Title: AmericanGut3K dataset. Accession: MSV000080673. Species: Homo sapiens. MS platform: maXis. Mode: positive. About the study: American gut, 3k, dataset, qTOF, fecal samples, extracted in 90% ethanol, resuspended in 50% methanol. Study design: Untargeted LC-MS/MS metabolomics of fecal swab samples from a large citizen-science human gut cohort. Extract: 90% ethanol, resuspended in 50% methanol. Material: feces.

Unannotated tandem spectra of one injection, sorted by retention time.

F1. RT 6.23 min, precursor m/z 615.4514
89.060 -> I=5
133.087 -> I=5
227.201 -> I=100
228.205 -> I=15
597.421 -> I=10
598.425 -> I=4
615.451 -> I=11

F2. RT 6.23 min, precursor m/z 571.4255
89.060 -> I=4
133.086 -> I=5
227.201 -> I=100
228.205 -> I=14
553.395 -> I=13
554.400 -> I=4
571.426 -> I=9

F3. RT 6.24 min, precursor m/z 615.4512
89.060 -> I=5
133.086 -> I=6
227.201 -> I=100
228.205 -> I=14
597.421 -> I=17
598.424 -> I=6
615.450 -> I=16

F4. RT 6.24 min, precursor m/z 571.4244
89.060 -> I=4
133.086 -> I=4
227.201 -> I=100
228.205 -> I=15
553.395 -> I=13
554.398 -> I=4
571.425 -> I=9

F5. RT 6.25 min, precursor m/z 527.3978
133.086 -> I=4
227.201 -> I=100
228.204 -> I=15
509.369 -> I=14
510.373 -> I=4
527.398 -> I=4

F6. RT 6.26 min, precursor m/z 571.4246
89.060 -> I=4
133.086 -> I=4
227.201 -> I=100
228.205 -> I=15
553.395 -> I=19
554.398 -> I=6
571.425 -> I=12

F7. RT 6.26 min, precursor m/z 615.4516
89.060 -> I=4
133.086 -> I=5
227.201 -> I=100
228.205 -> I=15
597.421 -> I=11
598.424 -> I=3
615.452 -> I=12

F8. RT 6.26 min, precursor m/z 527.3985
133.086 -> I=3
227.201 -> I=100
228.205 -> I=16
509.369 -> I=15
510.372 -> I=4
527.399 -> I=5

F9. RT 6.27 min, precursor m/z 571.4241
89.060 -> I=4
133.086 -> I=4
227.201 -> I=100
228.205 -> I=16
553.395 -> I=19
554.398 -> I=6
571.424 -> I=12

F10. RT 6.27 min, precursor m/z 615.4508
89.060 -> I=5
133.086 -> I=5
227.201 -> I=100
228.205 -> I=15
597.421 -> I=10
598.423 -> I=3
615.450 -> I=12

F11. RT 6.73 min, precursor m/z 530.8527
89.060 -> I=13
115.074 -> I=3
133.085 -> I=15
177.113 -> I=6
211.209 -> I=3
221.140 -> I=5
253.216 -> I=4
255.233 -> I=100
256.235 -> I=20
519.862 -> I=3
520.358 -> I=3
522.349 -> I=3
529.332 -> I=9
530.857 -> I=8

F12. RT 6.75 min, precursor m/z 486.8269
89.060 -> I=15
133.086 -> I=5
177.113 -> I=5
211.204 -> I=3
233.227 -> I=3
255.232 -> I=100
256.235 -> I=16
478.315 -> I=5
485.308 -> I=8

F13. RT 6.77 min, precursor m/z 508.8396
89.060 -> I=8
117.055 -> I=4
133.086 -> I=13
177.111 -> I=5
210.114 -> I=3
227.201 -> I=53
228.206 -> I=6
255.232 -> I=100
256.236 -> I=18
257.238 -> I=4
497.848 -> I=3
507.298 -> I=5

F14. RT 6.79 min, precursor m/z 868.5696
89.061 -> I=2
177.115 -> I=1
255.232 -> I=11
256.236 -> I=10
257.240 -> I=4
639.355 -> I=2
864.615 -> I=7
865.619 -> I=4
866.626 -> I=1
868.569 -> I=100

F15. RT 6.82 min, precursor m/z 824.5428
89.060 -> I=1
255.233 -> I=9
256.236 -> I=7
257.239 -> I=3
595.332 -> I=2
820.591 -> I=8
821.594 -> I=4
824.543 -> I=100

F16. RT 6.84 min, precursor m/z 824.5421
89.062 -> I=2
133.087 -> I=2
255.232 -> I=10
256.236 -> I=7
257.237 -> I=3
595.329 -> I=3
820.590 -> I=7
821.586 -> I=3
824.544 -> I=100

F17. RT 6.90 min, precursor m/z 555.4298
255.233 -> I=100
256.236 -> I=18
537.400 -> I=14
538.404 -> I=4
555.429 -> I=6

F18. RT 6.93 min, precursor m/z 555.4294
133.087 -> I=3
255.232 -> I=100
256.236 -> I=17
537.400 -> I=14
538.403 -> I=4
555.429 -> I=6

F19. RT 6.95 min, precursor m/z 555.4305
255.233 -> I=100
256.236 -> I=16
537.400 -> I=13
538.404 -> I=4
555.430 -> I=6

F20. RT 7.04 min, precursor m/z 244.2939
107.086 -> I=26
161.133 -> I=41
172.110 -> I=34
199.127 -> I=32
242.186 -> I=43
242.286 -> I=100

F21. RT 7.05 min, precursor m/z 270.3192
90.062 -> I=92
109.101 -> I=100
131.086 -> I=68
185.126 -> I=71
195.098 -> I=82
215.105 -> I=95
229.224 -> I=82
251.233 -> I=42
255.149 -> I=79

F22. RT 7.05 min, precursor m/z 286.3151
97.098 -> I=11
107.085 -> I=5
109.103 -> I=11
121.104 -> I=6
133.088 -> I=8
138.133 -> I=9
177.165 -> I=8
199.137 -> I=14
201.125 -> I=6
203.174 -> I=10
205.987 -> I=6
259.167 -> I=8
286.311 -> I=100

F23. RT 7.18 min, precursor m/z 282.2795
83.088 -> I=9
95.083 -> I=10
114.092 -> I=6
121.106 -> I=5
128.079 -> I=6
128.108 -> I=5
142.123 -> I=12
148.121 -> I=5
151.146 -> I=12
157.149 -> I=6
165.165 -> I=5
199.175 -> I=7
214.087 -> I=7
240.231 -> I=5
240.275 -> I=7
247.242 -> I=12
252.125 -> I=12
256.920 -> I=5
262.321 -> I=9
265.257 -> I=11
266.259 -> I=9
282.283 -> I=100

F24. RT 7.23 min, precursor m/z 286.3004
85.103 -> I=47
88.074 -> I=25
177.163 -> I=50
231.087 -> I=33
284.326 -> I=100

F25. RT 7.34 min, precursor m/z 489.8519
85.102 -> I=3
89.061 -> I=8
133.086 -> I=11
171.138 -> I=7
177.115 -> I=5
221.138 -> I=3
239.238 -> I=11
283.263 -> I=100
284.267 -> I=16

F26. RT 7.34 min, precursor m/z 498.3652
89.058 -> I=8
133.087 -> I=13
144.078 -> I=3
177.111 -> I=4
210.120 -> I=4
232.127 -> I=3
239.236 -> I=5
243.152 -> I=3
283.264 -> I=100
284.269 -> I=18
492.333 -> I=5

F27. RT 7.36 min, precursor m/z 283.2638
81.073 -> I=4
83.088 -> I=4
85.103 -> I=4
86.104 -> I=5
97.101 -> I=8
98.102 -> I=3
111.118 -> I=9
113.095 -> I=4
123.116 -> I=6
200.178 -> I=5
243.223 -> I=3
245.215 -> I=4
246.229 -> I=5
264.244 -> I=4
267.181 -> I=5
283.265 -> I=100

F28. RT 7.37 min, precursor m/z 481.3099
89.060 -> I=13
133.086 -> I=11
177.113 -> I=8
239.235 -> I=6
283.264 -> I=100
284.268 -> I=19
481.308 -> I=63

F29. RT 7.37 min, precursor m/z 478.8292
89.060 -> I=15
133.085 -> I=15
177.113 -> I=7
188.104 -> I=4
239.241 -> I=7
283.264 -> I=100
284.267 -> I=16

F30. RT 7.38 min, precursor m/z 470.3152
83.087 -> I=4
89.060 -> I=13
131.069 -> I=4
133.087 -> I=6
144.078 -> I=3
166.090 -> I=8
177.112 -> I=5
221.142 -> I=6
239.238 -> I=7
283.264 -> I=100
284.268 -> I=16
322.328 -> I=4
377.212 -> I=4

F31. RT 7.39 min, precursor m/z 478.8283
87.042 -> I=4
89.060 -> I=12
95.086 -> I=4
123.112 -> I=3
133.085 -> I=17
177.116 -> I=6
199.173 -> I=4
255.233 -> I=8
265.167 -> I=3
283.264 -> I=100
284.266 -> I=13

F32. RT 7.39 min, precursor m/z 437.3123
87.044 -> I=4
89.060 -> I=31
98.984 -> I=15
109.101 -> I=5
133.086 -> I=24
177.112 -> I=11
221.140 -> I=6
239.147 -> I=3
239.240 -> I=6
283.262 -> I=100
284.267 -> I=19
417.332 -> I=3
434.774 -> I=3

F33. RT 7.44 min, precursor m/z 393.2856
81.067 -> I=6
89.060 -> I=13
90.062 -> I=6
95.089 -> I=6
121.100 -> I=6
123.114 -> I=7
124.079 -> I=8
133.086 -> I=23
135.106 -> I=6
173.112 -> I=6
177.112 -> I=15
214.142 -> I=6
221.141 -> I=6
239.242 -> I=19
283.266 -> I=100
284.271 -> I=17
331.200 -> I=7
345.201 -> I=6
374.198 -> I=6
375.231 -> I=6
391.244 -> I=10
391.774 -> I=11

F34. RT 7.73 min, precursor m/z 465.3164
98.985 -> I=18
125.104 -> I=9
145.102 -> I=9
157.120 -> I=10
162.135 -> I=11
212.245 -> I=11
223.061 -> I=8
227.072 -> I=8
239.148 -> I=11
283.266 -> I=9
311.229 -> I=8
313.739 -> I=11
325.256 -> I=10
329.686 -> I=9
332.174 -> I=9
341.303 -> I=13
405.291 -> I=21
427.366 -> I=18
428.048 -> I=9
429.300 -> I=11
463.306 -> I=9
465.323 -> I=100

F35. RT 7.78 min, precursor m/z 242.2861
85.102 -> I=16
125.137 -> I=7
145.982 -> I=8
185.129 -> I=4
219.964 -> I=6
242.284 -> I=100

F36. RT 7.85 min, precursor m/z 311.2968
111.118 -> I=10
170.152 -> I=10
184.180 -> I=6
184.202 -> I=5
191.182 -> I=3
219.213 -> I=4
227.184 -> I=5
270.276 -> I=4
271.266 -> I=4
275.261 -> I=6
309.213 -> I=10
309.276 -> I=17
311.294 -> I=100

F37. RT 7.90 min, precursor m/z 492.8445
87.044 -> I=4
89.060 -> I=19
133.086 -> I=17
171.138 -> I=4
177.113 -> I=13
297.280 -> I=12
311.295 -> I=100
312.298 -> I=22

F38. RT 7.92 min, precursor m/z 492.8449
87.045 -> I=5
89.060 -> I=13
133.086 -> I=22
171.139 -> I=3
177.111 -> I=10
297.281 -> I=4
311.295 -> I=100
312.299 -> I=15

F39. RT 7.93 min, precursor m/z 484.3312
87.044 -> I=3
89.060 -> I=13
133.085 -> I=4
166.091 -> I=7
267.261 -> I=4
311.295 -> I=100
312.297 -> I=20
481.345 -> I=3

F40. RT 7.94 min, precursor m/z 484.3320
85.102 -> I=5
89.060 -> I=5
133.086 -> I=5
177.113 -> I=3
249.262 -> I=4
267.274 -> I=3
311.295 -> I=100
312.297 -> I=21
313.292 -> I=3
377.215 -> I=5
481.349 -> I=4

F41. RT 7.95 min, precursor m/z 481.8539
81.069 -> I=3
85.101 -> I=5
89.059 -> I=16
95.090 -> I=3
133.088 -> I=11
137.129 -> I=5
139.114 -> I=4
166.086 -> I=4
177.113 -> I=4
188.105 -> I=5
210.119 -> I=4
223.196 -> I=3
227.200 -> I=6
239.155 -> I=5
311.242 -> I=4
311.295 -> I=100
312.295 -> I=24
463.396 -> I=21
464.397 -> I=5
480.316 -> I=4

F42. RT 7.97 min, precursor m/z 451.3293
80.054 -> I=4
89.059 -> I=59
95.083 -> I=6
97.105 -> I=4
98.982 -> I=5
102.070 -> I=4
123.116 -> I=5
133.085 -> I=18
134.093 -> I=6
155.102 -> I=3
171.139 -> I=10
177.119 -> I=7
183.179 -> I=5
184.189 -> I=3
199.166 -> I=3
227.199 -> I=4
265.170 -> I=4
267.281 -> I=4
311.294 -> I=100
312.297 -> I=16
389.337 -> I=4
415.252 -> I=4

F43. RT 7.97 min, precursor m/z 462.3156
89.062 -> I=12
98.984 -> I=3
111.115 -> I=4
133.086 -> I=4
227.070 -> I=3
263.278 -> I=5
268.258 -> I=4
283.228 -> I=6
283.264 -> I=100
284.270 -> I=13
297.277 -> I=6
311.292 -> I=13
312.300 -> I=15
423.334 -> I=4

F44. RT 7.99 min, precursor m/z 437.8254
77.034 -> I=5
81.070 -> I=5
98.984 -> I=100
107.065 -> I=4
117.000 -> I=5
123.120 -> I=5
133.083 -> I=9
149.138 -> I=9
151.150 -> I=5
171.142 -> I=4
178.173 -> I=8
221.143 -> I=5
227.204 -> I=6
228.178 -> I=5
240.155 -> I=5
246.117 -> I=8
267.260 -> I=5
311.294 -> I=38
419.369 -> I=5
420.330 -> I=5
435.226 -> I=6
435.309 -> I=9

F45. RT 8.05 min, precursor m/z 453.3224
89.061 -> I=4
95.088 -> I=8
98.987 -> I=7
151.099 -> I=6
311.259 -> I=5
311.295 -> I=23
313.191 -> I=3
313.254 -> I=4
314.295 -> I=3
420.147 -> I=5
450.407 -> I=9
453.317 -> I=100

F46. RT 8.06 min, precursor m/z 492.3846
98.982 -> I=4
191.088 -> I=8
192.098 -> I=4
197.183 -> I=5
240.156 -> I=4
283.266 -> I=17
311.295 -> I=100
312.237 -> I=5
312.296 -> I=18
315.297 -> I=4
341.065 -> I=4
373.313 -> I=3
457.362 -> I=7
458.357 -> I=4
471.343 -> I=6

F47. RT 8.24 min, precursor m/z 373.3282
83.086 -> I=4
85.100 -> I=4
89.059 -> I=4
95.086 -> I=11
102.031 -> I=4
267.271 -> I=4
311.295 -> I=100
312.296 -> I=20

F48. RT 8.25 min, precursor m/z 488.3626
85.106 -> I=8
89.061 -> I=31
98.106 -> I=9
103.038 -> I=9
121.104 -> I=8
124.129 -> I=10
133.083 -> I=24
177.113 -> I=39
183.208 -> I=8
195.212 -> I=15
211.148 -> I=9
222.139 -> I=9
337.309 -> I=33
339.323 -> I=12
351.201 -> I=9
361.939 -> I=8
371.233 -> I=9
385.351 -> I=8
425.180 -> I=10
448.225 -> I=10
485.371 -> I=100
486.376 -> I=37

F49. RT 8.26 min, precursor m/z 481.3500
199.169 -> I=4
311.295 -> I=100
312.264 -> I=5
312.298 -> I=38
313.299 -> I=6
461.383 -> I=8
462.387 -> I=5
478.440 -> I=4
481.351 -> I=53

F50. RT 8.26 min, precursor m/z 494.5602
86.094 -> I=3
95.085 -> I=4
121.105 -> I=3
133.092 -> I=5
139.151 -> I=3
155.098 -> I=4
163.150 -> I=3
164.153 -> I=4
221.140 -> I=3
243.146 -> I=4
282.259 -> I=5
297.286 -> I=4
311.302 -> I=4
317.324 -> I=5
433.334 -> I=7
437.375 -> I=5
477.429 -> I=4
491.369 -> I=5
492.216 -> I=3
492.468 -> I=4
492.553 -> I=4
494.564 -> I=100

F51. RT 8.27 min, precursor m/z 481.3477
87.041 -> I=8
97.102 -> I=4
105.072 -> I=4
157.050 -> I=4
159.121 -> I=3
166.092 -> I=3
226.227 -> I=5
227.208 -> I=9
253.982 -> I=4
311.296 -> I=89
312.250 -> I=3
312.299 -> I=35
365.325 -> I=3
461.386 -> I=3
462.390 -> I=5
478.423 -> I=8
479.335 -> I=8
479.399 -> I=3
481.350 -> I=100

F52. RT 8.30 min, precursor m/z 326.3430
83.086 -> I=10
144.092 -> I=6
158.107 -> I=8
171.120 -> I=10
264.177 -> I=6
284.184 -> I=7
284.290 -> I=5
286.322 -> I=4
288.957 -> I=10
299.958 -> I=7
301.285 -> I=5
324.321 -> I=7
326.347 -> I=100

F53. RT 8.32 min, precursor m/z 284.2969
85.101 -> I=16
111.115 -> I=6
133.089 -> I=7
210.887 -> I=6
223.204 -> I=5
247.251 -> I=4
282.273 -> I=6
284.294 -> I=100

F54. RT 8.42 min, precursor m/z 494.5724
84.089 -> I=34
98.983 -> I=100
118.070 -> I=61
120.095 -> I=57
121.097 -> I=37
151.110 -> I=47
155.140 -> I=36
161.101 -> I=39
165.088 -> I=42
171.015 -> I=53
221.140 -> I=57
247.246 -> I=37
255.240 -> I=49
325.318 -> I=49
326.314 -> I=75
347.214 -> I=47
355.338 -> I=38
363.185 -> I=63
433.340 -> I=53
463.329 -> I=36
491.807 -> I=36
492.449 -> I=46

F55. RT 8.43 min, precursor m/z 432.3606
98.984 -> I=100
109.101 -> I=14
110.107 -> I=5
127.111 -> I=5
132.100 -> I=6
135.085 -> I=8
148.090 -> I=9
151.078 -> I=6
164.082 -> I=6
191.107 -> I=32
196.975 -> I=5
197.010 -> I=5
205.124 -> I=6
216.999 -> I=5
267.270 -> I=5
311.296 -> I=24
325.305 -> I=6
326.310 -> I=7
327.293 -> I=5
413.336 -> I=6
430.407 -> I=5
432.360 -> I=36

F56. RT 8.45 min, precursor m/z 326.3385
84.081 -> I=3
266.286 -> I=7
284.295 -> I=100
285.299 -> I=21
286.302 -> I=6
326.342 -> I=19

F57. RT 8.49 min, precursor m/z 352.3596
83.071 -> I=9
127.116 -> I=14
153.160 -> I=7
173.094 -> I=8
182.107 -> I=8
257.269 -> I=5
296.248 -> I=7
307.139 -> I=8
335.288 -> I=8
336.379 -> I=7
352.359 -> I=100

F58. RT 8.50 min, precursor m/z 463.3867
89.058 -> I=29
98.983 -> I=92
109.103 -> I=8
116.998 -> I=12
121.104 -> I=8
126.022 -> I=11
127.076 -> I=8
195.065 -> I=11
201.131 -> I=15
227.199 -> I=24
235.254 -> I=9
256.231 -> I=9
267.173 -> I=11
302.070 -> I=9
311.296 -> I=100
311.380 -> I=10
383.360 -> I=10
385.172 -> I=10
447.410 -> I=29
461.274 -> I=9
461.317 -> I=17
463.381 -> I=32

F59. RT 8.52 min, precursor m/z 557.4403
86.061 -> I=3
115.111 -> I=4
117.091 -> I=8
233.175 -> I=3
555.387 -> I=100
557.442 -> I=91

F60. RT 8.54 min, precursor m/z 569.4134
81.030 -> I=60
85.064 -> I=26
87.048 -> I=24
89.061 -> I=26
93.073 -> I=22
99.083 -> I=22
115.114 -> I=100
117.090 -> I=26
133.090 -> I=21
173.154 -> I=89
174.160 -> I=42
175.128 -> I=30
214.155 -> I=57
227.200 -> I=42
231.198 -> I=33
232.188 -> I=20
233.175 -> I=40
255.230 -> I=22
275.113 -> I=67
300.292 -> I=28
311.295 -> I=38
567.414 -> I=31

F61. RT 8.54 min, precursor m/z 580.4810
89.060 -> I=10
103.074 -> I=6
115.113 -> I=6
163.150 -> I=5
169.106 -> I=5
171.143 -> I=5
177.112 -> I=8
195.893 -> I=4
215.125 -> I=5
227.199 -> I=17
231.205 -> I=8
255.232 -> I=7
301.217 -> I=4
311.295 -> I=100
312.301 -> I=21
343.342 -> I=4
385.382 -> I=5
420.316 -> I=6
577.356 -> I=5
577.393 -> I=4
577.490 -> I=7
580.476 -> I=19

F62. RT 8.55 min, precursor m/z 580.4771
81.073 -> I=5
103.077 -> I=4
115.115 -> I=11
117.091 -> I=10
133.082 -> I=4
173.151 -> I=5
177.116 -> I=8
185.154 -> I=4
214.155 -> I=4
221.138 -> I=4
227.202 -> I=10
255.231 -> I=6
272.200 -> I=4
309.285 -> I=5
311.294 -> I=100
312.305 -> I=14
327.194 -> I=7
443.403 -> I=4
561.475 -> I=5
577.486 -> I=4
578.496 -> I=4
580.481 -> I=75

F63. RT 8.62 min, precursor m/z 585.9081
89.060 -> I=4
117.095 -> I=3
133.087 -> I=4
137.134 -> I=3
167.180 -> I=4
171.135 -> I=4
199.132 -> I=7
199.168 -> I=5
227.201 -> I=100
228.206 -> I=14
255.234 -> I=5
311.292 -> I=5
345.352 -> I=9
465.392 -> I=7
582.399 -> I=6
582.569 -> I=3
582.910 -> I=9
583.403 -> I=3
583.459 -> I=6
583.904 -> I=4
583.930 -> I=4
585.907 -> I=18
